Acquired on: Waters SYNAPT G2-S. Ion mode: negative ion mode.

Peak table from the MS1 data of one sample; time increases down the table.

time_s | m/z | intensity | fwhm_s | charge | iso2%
337 | 397.143 | 1.6e3 | 4 | - | -
337 | 477.132 | 5.8e2 | 4 | - | -
337 | 229.142 | 4.8e2 | 7 | - | -
337 | 203.081 | 3.8e2 | 11 | - | -
337 | 857.162 | 2.8e2 | 19 | - | -
338 | 459.087 | 1.7e3 | 5 | 1 | -
338 | 404.165 | 9.9e2 | 9 | - | -
338 | 254.138 | 8.5e2 | 4 | - | -
338 | 447.125 | 7.7e2 | 4 | - | -
338 | 462.958 | 7.4e2 | 14 | 1 | -
338 | 400.989 | 7.1e2 | 12 | - | -
338 | 695.165 | 6.5e2 | 16 | 1 | 28
338 | 452.954 | 5.1e2 | 7 | - | -
338 | 333.756 | 4.6e2 | 13 | - | -
338 | 333.579 | 2.6e2 | 13 | - | -
339 | 267.064 | 3.3e3 | 6 | 1 | -
339 | 511.078 | 1.5e3 | 6 | 1 | -
339 | 252.041 | 1.5e3 | 7 | - | -
339 | 166.086 | 1.1e3 | 4 | - | -
339 | 404.168 | 9.9e2 | 8 | - | -
339 | 393.117 | 8.0e2 | 6 | - | -
339 | 325.136 | 7.9e2 | 3 | - | -
339 | 299.184 | 5.7e2 | 6 | - | -
339 | 334.129 | 3.8e2 | 22 | - | -
339 | 167.049 | 3.1e2 | 9 | - | -
339 | 511.165 | 3.0e2 | 5 | - | -
339 | 541.059 | 2.7e2 | 5 | - | -
339 | 568.105 | 2.5e2 | 11 | - | -
339 | 253.527 | 2.5e2 | 12 | - | -
339 | 333.675 | 2.4e2 | 8 | - | -
340 | 175.024 | 2.7e3 | 6 | - | -
340 | 777.101 | 2.7e3 | 6 | 1 | -
340 | 557.126 | 2.3e3 | 11 | 1 | -
340 | 224.045 | 1.9e3 | 14 | - | -
340 | 349.183 | 1.5e3 | 6 | - | -
340 | 113.024 | 1.4e3 | 6 | - | -
340 | 285.037 | 1.4e3 | 5 | - | -
340 | 799.081 | 1.3e3 | 6 | 1 | -
340 | 415.183 | 8.1e2 | 7 | 1 | -
340 | 208.052 | 7.9e2 | 17 | - | -
340 | 280.116 | 4.4e2 | 5 | - | -
340 | 433.110 | 4.2e2 | 3 | - | -
340 | 337.001 | 3.3e2 | 14 | - | -
340 | 383.003 | 2.7e2 | 12 | - | -
340 | 573.050 | 2.5e2 | 4 | - | -
340 | 333.351 | 2.5e2 | 15 | - | -
341 | 221.078 | 3.2e3 | 5 | - | -
341 | 109.029 | 2.9e3 | 59 | - | -
341 | 373.125 | 1.6e3 | 4 | 1 | -
341 | 555.088 | 6.3e2 | 5 | - | -
341 | 712.068 | 5.6e2 | 11 | 1 | -
341 | 315.098 | 5.6e2 | 8 | - | -
341 | 333.637 | 5.0e2 | 11 | - | -
341 | 333.520 | 4.5e2 | 9 | - | -
341 | 271.059 | 4.2e2 | 25 | - | -
341 | 333.714 | 3.7e2 | 15 | - | -
341 | 698.057 | 3.3e2 | 9 | - | -
341 | 432.225 | 3.0e2 | 7 | - | -
341 | 333.748 | 2.9e2 | 15 | - | -
341 | 332.977 | 2.8e2 | 10 | - | -
341 | 333.563 | 2.4e2 | 12 | - | -
342 | 285.132 | 2.4e3 | 7 | - | -
342 | 557.123 | 1.9e3 | 26 | 1 | -
342 | 479.095 | 1.8e3 | 8 | - | -
342 | 209.059 | 1.5e3 | 14 | 1 | -
342 | 449.103 | 1.5e3 | 7 | 1 | -
342 | 445.072 | 7.1e2 | 7 | - | -
342 | 333.586 | 5.9e2 | 9 | - | -
342 | 197.059 | 5.7e2 | 9 | - | -
342 | 196.049 | 5.0e2 | 18 | - | -
342 | 333.668 | 4.8e2 | 12 | - | -
342 | 241.144 | 4.2e2 | 5 | - | -
342 | 881.013 | 4.2e2 | 12 | 1 | -
342 | 251.129 | 3.7e2 | 6 | - | -
342 | 180.057 | 3.3e2 | 16 | - | -
342 | 248.988 | 3.0e2 | 14 | - | -
342 | 165.055 | 2.9e2 | 7 | - | -
342 | 667.011 | 2.8e2 | 11 | - | -
342 | 333.325 | 2.5e2 | 11 | - | -
343 | 554.102 | 1.9e3 | 5 | 1 | -
343 | 223.038 | 1.8e3 | 14 | - | -
343 | 195.044 | 1.6e3 | 16 | - | -
343 | 371.131 | 1.3e3 | 6 | 1 | -
343 | 371.077 | 1.2e3 | 5 | - | -
343 | 704.965 | 1.0e3 | 12 | 1 | 24
343 | 395.166 | 9.4e2 | 9 | - | -
343 | 284.148 | 9.0e2 | 5 | - | -
343 | 266.099 | 8.5e2 | 5 | - | -
343 | 389.174 | 7.7e2 | 7 | - | -
343 | 333.629 | 7.7e2 | 11 | - | -
343 | 587.056 | 5.8e2 | 13 | 1 | -
343 | 196.051 | 5.4e2 | 10 | - | -
343 | 385.144 | 4.8e2 | 6 | - | -
343 | 155.022 | 3.8e2 | 15 | - | -
343 | 169.064 | 3.4e2 | 12 | - | -
343 | 333.431 | 3.1e2 | 12 | - | -
343 | 333.552 | 2.6e2 | 11 | - | -
343 | 251.032 | 2.6e2 | 10 | - | -
344 | 463.118 | 3.2e3 | 4 | 1 | -
344 | 421.203 | 2.4e3 | 4 | - | -
344 | 225.053 | 1.4e3 | 14 | 1 | -
344 | 365.029 | 1.3e3 | 9 | - | -
344 | 197.115 | 8.5e2 | 7 | - | -
344 | 452.950 | 7.9e2 | 15 | - | -
344 | 333.622 | 5.1e2 | 9 | - | -
344 | 333.154 | 4.9e2 | 7 | - | -
344 | 797.136 | 4.7e2 | 4 | - | -
344 | 372.144 | 3.9e2 | 10 | - | -
344 | 393.155 | 3.8e2 | 6 | - | -
344 | 691.991 | 3.7e2 | 11 | - | -
344 | 360.109 | 3.5e2 | 11 | - | -
344 | 253.558 | 2.8e2 | 9 | - | -
344 | 136.011 | 2.6e2 | 35 | - | -
344 | 412.960 | 2.5e2 | 11 | - | -
344 | 333.439 | 2.4e2 | 7 | - | -
344 | 372.994 | 2.3e2 | 9 | - | -
346 | 429.207 | 2.0e3 | 6 | - | -
346 | 473.102 | 1.7e3 | 4 | - | -
346 | 443.185 | 1.5e3 | 5 | 1 | -
346 | 222.075 | 1.5e3 | 3 | - | -
346 | 459.218 | 1.5e3 | 4 | - | -
346 | 439.158 | 1.3e3 | 4 | 1 | -
346 | 333.603 | 7.0e2 | 11 | - | -
346 | 285.074 | 5.9e2 | 9 | - | -
346 | 421.109 | 5.8e2 | 8 | - | -
346 | 333.029 | 5.7e2 | 14 | - | -
346 | 333.683 | 3.9e2 | 10 | - | -
346 | 333.721 | 3.9e2 | 5 | - | -
346 | 352.972 | 3.7e2 | 10 | - | -
346 | 167.050 | 3.6e2 | 8 | - | -
346 | 243.122 | 3.6e2 | 17 | - | -
346 | 827.156 | 3.3e2 | 11 | - | -
346 | 333.568 | 3.3e2 | 11 | - | -
346 | 421.156 | 3.2e2 | 11 | - | -
346 | 218.976 | 3.0e2 | 18 | - | -
346 | 333.422 | 2.6e2 | 13 | - | -
346 | 253.569 | 2.6e2 | 16 | - | -
347 | 351.014 | 2.6e3 | 15 | 1 | -
347 | 363.162 | 2.5e3 | 6 | - | -
347 | 359.168 | 1.4e3 | 6 | - | -
347 | 381.097 | 1.4e3 | 8 | 1 | -
347 | 373.147 | 1.1e3 | 6 | - | -
347 | 462.961 | 7.4e2 | 5 | - | -
347 | 367.009 | 7.2e2 | 10 | - | -
347 | 333.650 | 5.0e2 | 15 | - | -
347 | 577.113 | 3.9e2 | 6 | - | -
347 | 333.595 | 3.7e2 | 17 | - | -
347 | 349.083 | 2.5e2 | 10 | - | -
348 | 271.153 | 1.7e3 | 8 | - | -
348 | 208.097 | 7.2e2 | 4 | - | -
348 | 270.133 | 6.0e2 | 4 | - | -
348 | 291.088 | 5.9e2 | 12 | - | -
348 | 400.991 | 5.4e2 | 3 | - | -
348 | 719.002 | 5.4e2 | 8 | - | -
348 | 435.125 | 4.6e2 | 5 | - | -
348 | 366.016 | 2.9e2 | 10 | - | -
348 | 287.019 | 2.8e2 | 15 | - | -
348 | 135.044 | 2.6e2 | 16 | - | -
349 | 391.193 | 4.2e3 | 4 | 1 | -
349 | 432.219 | 2.8e3 | 4 | - | -
349 | 459.227 | 1.0e3 | 4 | - | -
349 | 429.172 | 9.4e2 | 6 | - | -
349 | 333.643 | 3.5e2 | 9 | - | -
350 | 179.107 | 1.6e3 | 4 | - | -
350 | 442.144 | 1.4e3 | 4 | - | -
350 | 401.140 | 7.5e2 | 4 | - | -
350 | 225.111 | 5.4e2 | 6 | - | -
351 | 245.137 | 2.8e3 | 7 | - | -
351 | 287.147 | 1.9e3 | 4 | - | -
351 | 157.122 | 1.2e3 | 5 | - | -
351 | 215.000 | 1.0e3 | 14 | - | -
351 | 447.191 | 1.0e3 | 8 | - | -
351 | 265.142 | 7.6e2 | 9 | - | -
351 | 557.104 | 6.4e2 | 4 | - | -
351 | 573.064 | 5.0e2 | 7 | - | -
351 | 357.002 | 3.9e2 | 15 | - | -
351 | 245.010 | 3.6e2 | 24 | - | -
351 | 461.233 | 3.2e2 | 10 | - | -
352 | 477.134 | 2.7e3 | 6 | - | -
352 | 268.035 | 2.1e3 | 14 | - | -
352 | 621.100 | 1.9e3 | 11 | 1 | -
352 | 303.141 | 1.7e3 | 6 | - | -
352 | 725.339 | 1.3e3 | 6 | 1 | -
352 | 525.147 | 1.0e3 | 11 | - | -
352 | 559.105 | 7.9e2 | 16 | - | -
352 | 240.041 | 5.6e2 | 14 | - | -
352 | 218.978 | 4.8e2 | 11 | - | -
352 | 442.180 | 4.3e2 | 8 | - | -
352 | 1039.378 | 3.8e2 | 6 | - | -
352 | 321.060 | 2.9e2 | 8 | - | -
352 | 548.013 | 2.9e2 | 8 | - | -
352 | 405.170 | 2.4e2 | 10 | - | -
353 | 676.326 | 3.6e3 | 4 | - | -
353 | 420.223 | 3.0e3 | 8 | - | -
353 | 503.076 | 2.8e3 | 5 | - | -
353 | 358.129 | 1.7e3 | 8 | - | -
353 | 403.192 | 1.5e3 | 6 | - | -
353 | 211.096 | 1.4e3 | 5 | - | -
353 | 389.176 | 1.1e3 | 6 | - | -
353 | 431.223 | 9.7e2 | 9 | - | -
